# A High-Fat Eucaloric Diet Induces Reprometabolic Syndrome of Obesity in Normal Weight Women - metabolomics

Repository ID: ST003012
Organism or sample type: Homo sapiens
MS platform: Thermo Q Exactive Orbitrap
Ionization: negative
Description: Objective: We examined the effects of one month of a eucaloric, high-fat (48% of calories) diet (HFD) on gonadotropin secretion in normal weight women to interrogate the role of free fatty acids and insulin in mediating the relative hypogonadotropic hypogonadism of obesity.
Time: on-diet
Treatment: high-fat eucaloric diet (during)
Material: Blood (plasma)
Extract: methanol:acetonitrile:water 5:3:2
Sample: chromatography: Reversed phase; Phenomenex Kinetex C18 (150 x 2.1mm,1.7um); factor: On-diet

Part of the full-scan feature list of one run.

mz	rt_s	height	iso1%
116.971	42	8.1e4	-
92.927	42	5.0e4	-
161.099	42	4.5e4	-
205.052	42	3.4e4	-
342.998	42	2.6e4	-
255.233	42	2.5e4	-
212.090	42	2.4e4	-
176.993	42	2.4e4	-
118.968	42	2.3e4	-
401.954	42	2.1e4	-
294.994	42	1.8e4	-
443.920	42	1.7e4	-
85.039	42	1.7e5	-
150.889	42	1.1e5	-
143.107	42	1.1e5	-
160.935	42	9.6e4	-
212.020	42	4.7e4	-
118.898	42	4.2e4	-
159.938	42	3.4e4	-
129.066	42	3.4e4	-
144.915	42	3.3e4	-
154.927	42	3.1e4	-
98.043	42	2.6e4	-
122.024	42	2.6e4	-
132.945	42	2.3e4	-
67.029	42	2.2e4	-
126.066	42	1.8e4	-
83.032	42	1.7e4	-
108.995	43	3.8e5	-
403.926	43	7.6e4	22
160.061	43	5.6e4	-
325.982	43	5.2e4	-
361.959	43	3.3e4	-
196.894	43	3.0e4	-
99.055	43	2.6e4	-
118.950	43	2.2e4	-
252.039	43	1.9e4	-
352.997	43	1.4e4	-
82.016	43	1.3e4	-
383.987	43	2.6e4	-
110.071	43	1.9e4	-
108.044	43	1.6e4	-
96.976	44	1.1e5	-
148.988	44	5.7e4	-
152.886	44	3.0e4	-
198.954	44	2.8e4	-
138.986	44	2.6e4	-
316.890	44	2.3e4	-
88.976	44	1.6e4	-
76.957	44	1.5e4	-
145.050	44	1.4e4	-
115.919	44	1.9e5	-
176.043	44	1.1e5	-
74.960	44	4.2e4	-
118.941	44	3.0e4	-
94.976	44	2.5e4	-
144.974	44	2.2e4	-
404.968	44	1.9e4	-
122.966	44	1.6e4	-
192.077	44	1.4e4	-
100.998	45	1.4e5	-
186.973	45	4.1e4	-
149.046	45	1.6e4	-
236.992	45	1.3e4	-
369.983	45	2.2e4	-
194.981	45	1.4e4	-
213.879	45	1.4e4	-
222.049	45	1.3e4	-
461.965	46	2.1e4	-
218.852	46	1.4e4	-
196.902	46	3.6e4	-
192.911	47	6.0e4	-
217.854	47	5.0e4	-
210.901	47	2.1e4	-
214.939	48	1.4e4	-
200.858	48	2.5e4	-
216.853	48	2.1e5	-
195.905	48	2.0e5	-
96.976	48	1.3e5	-
132.899	48	9.9e4	-
152.938	48	6.4e4	-
158.892	48	6.1e4	-
168.077	48	5.7e4	-
138.889	48	1.8e4	-
276.055	48	1.3e4	-
132.922	49	2.4e5	-
174.946	49	1.1e5	-
226.075	49	4.9e4	-
113.023	49	4.4e4	-
133.922	49	3.0e4	-
170.079	49	2.6e4	-
212.090	49	2.4e4	-
142.061	49	1.9e4	-
136.898	49	1.7e4	-
295.831	51	2.8e4	-
161.011	51	1.8e4	-
130.094	51	1.4e4	-
213.005	53	2.5e4	-
213.998	54	1.3e4	-
212.002	54	2.7e5	-
294.831	54	8.7e4	-
130.065	55	1.5e4	-
340.796	56	1.3e4	-
174.055	56	4.1e4	-
214.859	56	2.3e4	-
160.938	57	2.2e4	-
97.003	59	5.3e4	-
66.008	59	2.6e4	-
153.018	59	1.5e4	-
202.051	59	1.3e4	-
188.951	60	3.8e4	-
123.038	60	1.4e4	-
132.953	60	1.6e4	-
164.956	60	1.4e4	-
126.038	60	1.3e4	-
154.946	61	2.4e5	-
174.954	61	1.4e5	-
232.979	61	7.4e4	-
156.040	61	3.3e4	-
196.885	61	3.2e4	-
190.948	61	3.2e4	-
142.982	61	2.3e4	-
271.941	61	2.1e4	-
206.944	61	2.0e4	-
167.046	61	2.0e4	-
230.916	61	1.8e4	-
207.942	61	1.7e4	-
270.943	61	1.4e4	-
293.892	61	1.3e4	-
147.040	61	1.3e4	-
158.938	61	7.4e4	-
234.976	61	6.8e4	-
235.974	61	5.5e4	-
168.989	61	3.9e4	-
238.870	61	3.6e4	-
203.001	61	3.4e4	-
237.871	61	3.4e4	-
155.946	61	3.0e4	-
256.846	61	2.9e4	-
234.920	61	2.9e4	-
212.979	61	2.7e4	-
242.873	61	2.4e4	-
236.870	61	2.3e4	-
210.921	61	2.2e4	-
197.903	61	2.2e4	-
236.971	61	2.2e4	-
161.913	61	2.0e4	-
196.910	61	1.4e4	-
208.961	61	1.4e4	-
129.018	61	1.3e4	-
209.068	62	1.4e4	-
159.102	62	1.3e4	-
87.027	62	1.7e4	-
144.974	62	1.3e4	-
116.924	63	5.3e4	-
166.025	63	1.3e4	-
199.170	63	1.3e4	-
91.029	64	2.6e5	-
130.956	64	4.5e4	-
96.983	64	3.7e4	-
220.960	64	3.6e4	-
174.886	64	3.5e4	-
144.922	64	3.5e4	-
174.961	64	3.3e4	-
107.043	64	2.9e4	-
131.035	64	2.1e4	-
93.027	64	1.9e4	-
205.073	64	1.8e4	-
184.072	64	1.7e4	-
123.030	64	1.6e4	-
187.015	64	1.4e4	-
135.044	64	1.4e4	-
96.044	64	1.3e4	-
93.008	64	5.9e4	-
112.003	64	4.8e4	-
127.014	64	4.5e4	-
124.014	64	3.8e4	-
84.019	64	3.8e4	-
104.024	64	3.5e4	-
221.958	64	3.4e4	-
114.030	64	3.2e4	-
94.003	64	2.7e4	-
109.003	64	2.7e4	-
69.016	64	2.6e4	-
102.955	64	2.4e4	-
149.035	64	2.4e4	-
144.029	64	2.4e4	-
121.051	64	2.4e4	-
118.013	64	2.3e4	-
159.040	64	2.3e4	-
113.071	64	2.3e4	-
112.014	64	2.2e4	-
154.025	64	2.1e4	-
84.021	64	2.1e4	-
171.040	64	2.0e4	-
167.057	64	1.7e4	-
137.054	64	1.7e4	-
157.051	64	1.6e4	-
89.013	64	1.6e4	-
177.077	64	1.5e4	-
147.030	64	1.5e4	-
222.955	64	1.5e4	-
159.067	64	1.4e4	-
198.051	64	1.4e4	-
239.078	64	1.4e4	-
189.078	64	1.3e4	-
181.072	64	1.3e4	-
111.044	64	1.3e4	-
100.998	64	1.7e5	-
90.008	64	2.9e4	-
80.000	64	2.4e4	-
239.871	64	2.2e4	-
108.027	64	1.4e4	-
158.056	66	1.5e4	-
147.067	66	1.4e4	-
116.893	66	1.3e4	-
232.925	66	7.4e4	-
156.998	66	5.3e4	-
126.018	66	3.6e4	-
168.910	66	2.4e4	-
180.041	66	2.3e4	-
194.057	66	2.1e4	-
94.040	66	1.8e4	-
177.041	66	1.6e4	-
162.030	66	1.6e4	-
214.072	66	1.5e4	-
187.062	66	1.5e4	-
144.040	66	1.5e4	-
176.046	66	1.4e4	-
187.015	66	1.3e4	-
139.943	66	1.3e4	-
131.035	67	1.7e4	-
257.925	69	4.4e4	-
232.059	69	3.2e4	-
147.044	69	2.5e4	-
260.060	69	2.1e4	-
191.057	69	1.7e4	-
136.936	69	1.6e4	-
292.892	69	1.6e4	-
192.077	69	1.4e4	-
196.905	69	2.0e4	-
121.003	70	1.4e4	-
77.968	70	1.3e4	-
122.974	70	2.8e4	-
141.985	71	4.0e4	-
204.064	71	2.7e4	-
177.967	71	2.6e4	-
157.025	71	1.4e4	-
163.952	71	1.7e4	-
80.000	72	2.1e4	-
131.035	72	1.6e4	-
79.956	74	2.2e4	-
117.931	74	1.3e4	-
115.014	74	5.6e4	-
116.923	74	5.1e4	-
117.029	74	3.7e4	-
234.872	74	3.2e4	-
157.005	74	2.1e4	-
145.024	74	1.5e4	-
126.904	74	1.5e4	-
173.957	74	1.9e5	-
107.049	74	5.1e4	-
240.871	74	5.1e4	-
243.909	74	4.1e4	-
237.007	74	3.3e4	-
169.908	74	2.9e4	-
310.902	74	2.7e4	-
156.943	74	2.2e4	-
188.006	74	1.7e4	-
140.034	74	1.7e4	-
116.934	74	1.6e4	-
244.029	74	1.5e4	-
172.965	74	1.3e4	-
190.928	74	1.3e4	-
275.881	75	1.6e4	-
144.974	75	1.4e4	-
116.924	77	4.1e4	-
149.060	79	1.6e4	-
110.974	79	1.8e4	-
211.919	79	1.7e4	-
131.035	80	1.4e4	-
85.003	82	3.5e5	-
76.969	82	2.4e5	-
118.926	82	2.4e5	-
95.979	82	2.2e5	-
90.018	82	8.1e4	-
88.003	82	8.1e4	-
116.923	82	4.7e4	-
106.013	82	3.1e4	-
139.014	82	2.7e4	-
114.038	82	2.4e4	-
130.013	82	2.3e4	-
208.934	82	2.1e4	-
273.883	82	1.4e4	-
83.026	83	1.7e4	-
116.939	83	1.5e4	-
131.035	83	1.5e4	-
117.931	83	1.3e4	-
194.939	84	1.4e5	-
156.920	84	1.0e5	-
272.884	84	7.1e4	-
116.924	84	4.8e4	-
136.969	84	2.2e4	-
254.907	84	2.1e4	-
196.869	84	1.9e4	-
216.888	84	1.5e4	-
234.898	84	1.4e4	-
195.939	84	1.4e4	-
219.077	84	1.3e4	-
162.959	85	2.4e5	-
156.954	85	1.8e5	-
100.984	85	1.6e5	-
188.939	85	1.1e5	-
254.961	85	8.8e4	-
178.902	85	8.6e4	-
138.909	85	8.0e4	-
198.965	85	7.7e4	-
200.944	85	7.1e4	-
122.966	85	5.5e4	-
178.962	85	5.3e4	-
180.925	85	4.2e4	-
166.957	85	4.0e4	-
222.927	85	3.8e4	-
234.932	85	3.7e4	-
182.988	85	3.6e4	-
244.875	85	3.4e4	-
74.960	85	3.2e4	-
116.961	85	3.1e4	-
184.967	85	2.6e4	-
174.920	85	2.6e4	-
164.977	85	2.5e4	-
300.913	85	2.3e4	-
276.943	85	2.1e4	-
200.910	85	2.1e4	-
246.898	85	1.7e4	-
118.950	85	1.6e4	-
182.923	85	1.6e4	-
314.928	85	1.5e4	-
228.932	85	1.4e5	-
240.945	85	1.2e5	-
204.970	85	9.2e4	-
262.928	85	4.6e4	-
270.943	85	4.1e4	-
294.904	85	3.9e4	-
220.913	85	3.0e4	-
272.922	85	2.2e4	-
268.925	85	2.1e4	-
322.949	85	1.8e4	-
334.897	85	1.8e4	-
310.936	85	1.7e4	-
400.871	85	1.6e4	-
202.960	85	1.4e4	-
184.949	86	2.1e5	-
256.927	86	1.0e5	-
168.972	86	4.8e4	-
144.974	86	3.9e4	-
308.933	86	2.1e4	-
176.983	86	3.6e5	-
190.954	86	3.4e5	-
258.943	86	2.1e5	-
230.955	86	1.1e5	-
206.898	86	9.0e4	-
324.915	86	7.9e4	-
272.958	86	7.1e4	-
163.967	86	5.2e4	-
150.961	86	4.9e4	-
252.938	86	4.3e4	-
296.920	86	4.1e4	-
104.952	86	3.9e4	-
224.942	86	3.3e4	-
208.921	86	2.8e4	-
330.915	86	2.6e4	-
246.890	86	2.4e4	-
164.956	86	2.4e4	-
230.948	86	2.1e4	-
276.909	86	2.1e4	-
364.907	86	2.1e4	-
177.982	86	2.0e4	-
112.980	86	1.8e4	-
93.990	86	1.5e4	-
178.980	86	1.5e4	-
344.931	86	1.5e4	-
186.929	86	1.3e4	-
152.977	87	4.1e5	-
286.938	87	2.8e5	5
232.965	87	2.2e5	-
220.965	87	2.1e5	-
100.998	87	1.7e5	-
354.925	87	1.6e5	-
326.930	87	1.3e5	-
102.955	87	1.0e5	-
128.979	87	1.0e5	-
244.971	87	8.9e4	-
184.915	87	7.0e4	-
356.941	87	6.7e4	-
394.918	87	6.5e4	-
340.946	87	6.4e4	-
392.902	87	5.2e4	-
274.886	87	4.1e4	-
99.990	87	2.9e4	-
